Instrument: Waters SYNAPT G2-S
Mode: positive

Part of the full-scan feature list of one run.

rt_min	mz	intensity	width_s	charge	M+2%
2.91	802.234	1.4e2	11	-	-
2.91	413.263	1.3e2	38	-	-
2.93	125.026	3.2e2	11	-	-
2.93	611.181	3.1e2	12	-	-
2.93	240.986	2.7e2	46	-	-
2.93	359.239	2.6e2	10	-	-
2.93	143.030	1.7e2	11	-	-
2.93	722.502	1.3e2	8	-	-
2.95	752.230	3.3e2	12	-	-
2.95	170.080	2.2e2	7	-	-
2.95	835.247	1.8e2	9	-	-
2.95	551.626	1.8e2	27	-	-
2.95	401.214	1.3e2	7	-	-
2.96	459.479	2.6e2	7	-	-
2.96	226.106	2.0e2	6	-	-
2.96	375.096	1.3e2	14	-	-
2.99	129.102	2.5e2	35	-	-
2.99	175.133	2.2e2	33	-	-
2.99	687.190	1.6e2	18	-	-
3.01	759.205	3.3e2	8	-	-
3.01	144.362	2.6e2	4	-	-
3.01	335.340	1.8e2	14	-	-
3.01	399.246	1.5e2	9	-	-
3.01	375.216	1.3e2	15	-	-
3.03	832.228	4.3e2	8	-	-
3.03	128.071	1.7e2	6	-	-
3.03	226.183	1.3e2	8	-	-
3.04	102.054	3.8e2	5	-	-
3.04	144.374	2.0e2	5	-	-
3.06	176.164	2.5e2	8	-	-
3.06	800.247	1.7e2	7	-	-
3.08	202.118	4.1e2	6	-	-
3.08	686.203	3.5e2	12	-	-
3.08	610.186	2.6e2	7	-	-
3.08	711.199	2.3e2	11	-	-
3.09	348.323	2.8e2	34	-	-
3.09	762.216	2.1e2	20	-	-
3.09	214.953	2.0e2	12	-	-
3.11	388.398	1.2e2	6	-	-
3.11	261.132	1.2e2	6	-	-
